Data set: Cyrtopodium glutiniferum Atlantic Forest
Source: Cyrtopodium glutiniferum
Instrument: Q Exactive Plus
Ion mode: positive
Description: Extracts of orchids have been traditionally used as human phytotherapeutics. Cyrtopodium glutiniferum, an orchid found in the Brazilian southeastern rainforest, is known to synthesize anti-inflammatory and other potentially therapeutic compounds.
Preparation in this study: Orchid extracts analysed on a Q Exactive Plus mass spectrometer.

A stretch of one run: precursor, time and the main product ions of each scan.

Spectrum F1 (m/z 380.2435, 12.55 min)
{"productMz": [60.0452, 67.0549, 69.0343, 69.0705, 79.0547, 81.0706, 90.0557, 91.0548, 93.0705, 95.0496, 95.0861, 105.0705, 106.0505, 107.0499, 107.0861, 109.1020, 119.0860, 121.0656, 133.1013, 137.0603, 145.1017, 161.0610, 175.0766, 275.2012, 362.1951, 362.2341, 363.1775, 380.2483],
 "height": [25, 16, 9, 16, 9, 23, 7, 8, 17, 9, 18, 17, 47, 19, 7, 8, 16, 8, 8, 25, 7, 6, 16, 8, 7, 28, 9, 100]}

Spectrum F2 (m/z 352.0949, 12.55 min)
{"productMz": [107.0495, 133.9324, 290.3292, 309.3297, 352.0938],
 "height": [12, 6, 6, 7, 100]}

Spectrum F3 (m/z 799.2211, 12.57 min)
{"productMz": [107.0498, 108.0533, 219.0189, 237.0294, 263.0327, 513.1101, 531.1265, 532.1294, 693.1813, 799.2228],
 "height": [13, 1, 1, 1, 2, 1, 7, 2, 1, 100]}

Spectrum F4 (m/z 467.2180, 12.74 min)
{"productMz": [70.0658, 107.0498, 112.0763, 122.0368, 123.0816, 137.0601, 138.0638, 142.0483, 152.0713, 164.0715, 178.0869, 198.1160, 211.1236, 256.1207, 257.1303, 264.1591, 271.1444, 272.1501, 331.1652, 332.1692, 349.2008, 367.2101, 369.2251, 388.2477, 406.2583, 450.2458, 467.2195],
 "height": [2, 2, 3, 2, 1, 100, 9, 1, 4, 1, 1, 2, 5, 1, 4, 1, 5, 2, 26, 7, 5, 4, 2, 2, 7, 7, 84]}

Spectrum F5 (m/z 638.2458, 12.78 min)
{"productMz": [85.0292, 107.0497, 108.0532, 127.0401, 137.0599, 167.0704, 175.0368, 189.0527, 205.0472, 245.0805, 257.0817, 369.1163, 397.1293, 409.0749, 409.1291, 413.1618, 423.0874, 424.0954, 424.1490, 427.1375, 441.0979, 441.1526, 442.1033, 442.1601, 455.1717, 459.1098, 609.2334, 638.2416],
 "height": [2, 50, 2, 2, 2, 2, 6, 100, 8, 3, 8, 2, 2, 2, 6, 2, 2, 3, 2, 36, 20, 2, 7, 65, 6, 3, 2, 21]}

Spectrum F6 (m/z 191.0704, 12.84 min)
{"productMz": [58.0660, 69.0708, 79.0551, 81.0706, 83.0863, 91.0549, 93.0706, 95.0862, 103.0548, 105.0705, 107.0498, 107.0861, 109.1018, 118.0418, 119.0503, 121.1017, 128.0197, 131.0497, 131.0859, 133.0652, 133.1015, 135.1172, 148.0522, 149.1328, 163.0757, 173.1326, 176.0472, 191.0696],
 "height": [17, 12, 14, 12, 9, 13, 17, 23, 71, 47, 10, 27, 17, 22, 14, 34, 13, 69, 10, 96, 11, 32, 49, 9, 84, 11, 18, 100]}

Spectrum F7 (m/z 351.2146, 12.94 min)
{"productMz": [50.9055, 67.0546, 69.0341, 81.0707, 83.0495, 84.9426, 85.0652, 86.0970, 91.0549, 93.0706, 95.0861, 101.0602, 105.0701, 107.0497, 107.0856, 119.0860, 123.0806, 158.1181, 189.0542, 257.7765, 274.0947, 301.0855, 319.0964, 320.1021, 333.2011, 334.2025, 334.2388, 351.2141],
 "height": [1, 1, 2, 3, 1, 1, 2, 2, 2, 2, 3, 2, 3, 3, 2, 2, 2, 2, 2, 2, 2, 2, 3, 2, 2, 3, 3, 100]}

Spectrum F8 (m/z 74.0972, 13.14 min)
{"productMz": [56.0504, 57.0344, 57.0456, 57.0537, 58.0297, 74.0972],
 "height": [15, 4, 1, 1, 2, 100]}

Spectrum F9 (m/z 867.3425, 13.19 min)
{"productMz": [159.0422, 175.0375, 176.0451, 189.0527, 190.0566, 202.0614, 205.0475, 218.0567, 219.0639, 414.1667, 416.1466, 429.1543, 430.1619, 439.1740, 443.1710, 444.1744, 457.1847, 457.2426, 458.1872, 459.1677, 471.2030, 625.2292, 640.2504, 641.2554, 655.2409, 656.2404, 798.8931, 867.3435],
 "height": [1, 3, 1, 65, 8, 1, 12, 1, 2, 1, 2, 1, 1, 1, 4, 8, 26, 1, 7, 3, 5, 1, 3, 1, 1, 1, 1, 100]}

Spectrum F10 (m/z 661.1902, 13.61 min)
{"productMz": [107.0498, 108.0530, 127.0393, 137.0600, 138.0636, 175.0162, 263.0323, 525.1381, 526.1400, 661.1909],
 "height": [7, 2, 1, 24, 1, 2, 3, 2, 1, 100]}

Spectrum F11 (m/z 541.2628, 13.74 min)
{"productMz": [75.8973, 84.0815, 98.0974, 107.0496, 137.0595, 137.9911, 151.0753, 152.0783, 261.1831, 276.1291, 279.1925, 285.0588, 303.0692, 304.0731, 361.2322, 379.2450, 441.2470, 523.2527, 524.2511, 541.2611],
 "height": [1, 1, 1, 1, 3, 1, 1, 1, 1, 1, 1, 1, 39, 5, 1, 1, 1, 9, 1, 100]}

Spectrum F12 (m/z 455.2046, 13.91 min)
{"productMz": [60.8895, 65.0930, 77.0937, 85.0997, 95.0492, 97.0653, 107.0495, 137.0590, 191.1043, 195.9672, 309.1111, 393.2824, 414.2651, 437.2642, 455.2094],
 "height": [4, 4, 5, 5, 6, 8, 9, 6, 6, 5, 6, 10, 6, 9, 100]}

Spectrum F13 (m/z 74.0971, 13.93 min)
{"productMz": [56.0504, 57.0344, 57.0538, 58.0296, 74.0972],
 "height": [14, 4, 1, 2, 100]}

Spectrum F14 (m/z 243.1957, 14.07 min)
{"productMz": [97.1017, 141.0701, 153.0702, 154.0780, 155.0860, 165.0701, 166.0741, 167.0858, 168.0891, 169.1014, 181.0651, 182.0730, 183.0807, 184.0842, 193.0642, 194.0721, 195.0803, 197.0964, 198.0998, 210.0679, 211.0755, 212.0813, 213.0872, 215.1070, 225.0913, 226.0948, 228.0783, 229.0831],
 "height": [5, 5, 5, 7, 6, 32, 9, 25, 6, 5, 5, 17, 44, 10, 5, 5, 5, 94, 30, 25, 91, 47, 9, 13, 100, 34, 34, 13]}

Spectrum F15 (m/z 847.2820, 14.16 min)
{"productMz": [107.0493, 116.9862, 134.9968, 137.0597, 146.9966, 175.0368, 176.0409, 205.0468, 219.0184, 237.0288, 239.2207, 247.0567, 317.0688, 318.0734, 335.0792, 355.1357, 421.6833, 443.1097, 444.1123, 461.1115, 469.1496, 470.1475, 565.7280, 650.7466, 685.2010, 686.1966, 708.7325, 847.2796],
 "height": [12, 5, 3, 4, 4, 15, 3, 18, 12, 27, 2, 9, 20, 3, 10, 13, 2, 39, 4, 14, 18, 3, 3, 3, 10, 8, 3, 100]}

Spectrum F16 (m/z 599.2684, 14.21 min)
{"productMz": [101.9687, 137.0595, 151.0388, 167.0701, 179.0705, 181.0495, 191.0707, 335.2193, 351.2119, 363.0507, 373.1297, 502.4266, 555.2790, 556.2749, 581.1942, 599.2644],
 "height": [2, 10, 12, 8, 3, 11, 3, 4, 2, 2, 3, 2, 15, 3, 2, 100]}

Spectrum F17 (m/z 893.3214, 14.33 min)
{"productMz": [69.0815, 137.0597, 189.0527, 205.0476, 206.0528, 299.8498, 441.1528, 455.1694, 456.1705, 583.8770, 718.7404, 893.3226],
 "height": [2, 2, 4, 80, 4, 2, 5, 27, 8, 2, 4, 100]}

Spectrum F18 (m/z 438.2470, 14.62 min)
{"productMz": [69.0341, 84.0811, 85.0290, 109.0287, 110.0714, 128.0315, 159.1166, 178.0981, 196.1082, 217.1583, 235.1697, 280.1514, 322.1606, 332.2171, 333.2045, 334.2085, 351.2141, 352.2151, 376.2464, 377.2512, 420.2356, 421.2401, 438.2430],
 "height": [1, 1, 1, 1, 1, 2, 1, 1, 1, 1, 9, 1, 1, 1, 16, 4, 6, 1, 9, 3, 12, 3, 100]}

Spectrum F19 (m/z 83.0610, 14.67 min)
{"productMz": [55.0552, 56.0504, 83.0611],
 "height": [9, 13, 100]}

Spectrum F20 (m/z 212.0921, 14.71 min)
{"productMz": [67.0550, 69.0342, 70.0657, 71.0498, 80.0502, 81.0342, 81.0707, 83.0863, 84.9604, 86.0608, 88.0764, 91.0550, 93.0704, 95.0860, 98.0608, 99.0445, 107.0858, 110.0970, 111.0443, 121.1019, 126.0556, 138.0914, 153.0663, 177.1026, 185.0713, 194.0819, 195.1142, 212.0948],
 "height": [13, 15, 15, 11, 10, 22, 19, 19, 13, 31, 100, 34, 15, 21, 89, 11, 11, 11, 16, 14, 10, 22, 13, 13, 10, 40, 22, 59]}

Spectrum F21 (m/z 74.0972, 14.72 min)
{"productMz": [56.0504, 57.0344, 57.0456, 57.0536, 58.0296, 74.0972],
 "height": [13, 3, 1, 1, 2, 100]}

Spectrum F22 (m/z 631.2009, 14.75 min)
{"productMz": [81.0705, 85.0292, 90.0747, 95.0862, 107.0496, 121.0288, 245.0635, 289.2382, 290.2410, 350.2368, 354.1719, 389.1061, 390.1078, 570.7708, 631.1924],
 "height": [3, 4, 2, 11, 14, 4, 10, 11, 9, 2, 3, 41, 6, 3, 100]}

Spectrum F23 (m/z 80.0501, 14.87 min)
{"productMz": [50.0160, 51.0237, 53.0031, 53.0395, 53.9983, 54.0348, 65.0395, 66.0474, 80.0502],
 "height": [1, 3, 5, 44, 1, 8, 3, 1, 100]}

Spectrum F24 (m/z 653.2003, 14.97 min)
{"productMz": [61.9950, 75.9328, 79.0548, 84.8652, 137.0598, 137.8874, 151.0748, 153.0525, 159.0420, 189.0526, 190.0585, 261.1088, 441.1508, 456.1743, 542.1204, 653.1950],
 "height": [3, 4, 4, 3, 7, 4, 4, 20, 30, 58, 4, 5, 5, 17, 4, 100]}

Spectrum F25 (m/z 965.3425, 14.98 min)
{"productMz": [69.0343, 205.0478, 257.1693, 293.1009, 307.1157, 351.2138, 596.4778, 637.2241, 719.0228, 719.1325, 721.2487, 725.2425, 726.2544, 739.2495, 740.2595, 965.3438],
 "height": [2, 34, 2, 15, 11, 12, 3, 10, 3, 3, 3, 5, 3, 9, 10, 100]}

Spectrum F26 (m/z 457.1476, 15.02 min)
{"productMz": [84.0815, 107.0495, 130.0868, 217.0477, 218.0526, 219.0635, 231.0634, 232.0711, 232.0940, 233.0751, 247.0591, 256.1058, 401.1212, 427.1359, 457.1481],
 "height": [5, 1, 1, 4, 1, 2, 5, 21, 1, 4, 1, 1, 1, 1, 100]}

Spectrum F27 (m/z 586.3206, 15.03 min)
{"productMz": [70.0660, 107.0499, 137.0600, 148.9155, 167.0705, 406.2596, 407.2695, 424.2704, 455.3702, 481.2803, 482.2815, 499.2882, 500.2817, 524.3218, 525.3237, 564.6221, 568.3102, 586.3216],
 "height": [2, 2, 13, 1, 2, 2, 1, 6, 2, 17, 3, 9, 2, 10, 3, 2, 7, 100]}

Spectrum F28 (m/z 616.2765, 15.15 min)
{"productMz": [107.0497, 137.0601, 149.0605, 167.0707, 168.0742, 179.0709, 181.0866, 193.0868, 211.0967, 212.1001, 341.1386],
 "height": [12, 1, 1, 100, 9, 2, 3, 5, 19, 3, 1]}

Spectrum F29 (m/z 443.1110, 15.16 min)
{"productMz": [59.0499, 69.0706, 73.0292, 81.0341, 81.0705, 84.0814, 85.0288, 86.9571, 89.0605, 95.0863, 105.0703, 106.0503, 107.0505, 107.0862, 109.0292, 119.0862, 123.1170, 127.0394, 130.0500, 130.0864, 159.0000, 165.0895, 237.9559, 286.3214, 311.1700, 425.1016, 425.2546, 443.1114],
 "height": [10, 7, 16, 8, 14, 17, 14, 7, 8, 11, 9, 9, 11, 15, 10, 8, 8, 12, 7, 11, 7, 7, 6, 6, 7, 7, 10, 100]}

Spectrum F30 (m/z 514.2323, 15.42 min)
{"productMz": [100.9137, 137.0590, 226.0930, 297.9376, 353.2303, 496.2220, 514.2259],
 "height": [2, 1, 2, 2, 6, 7, 100]}
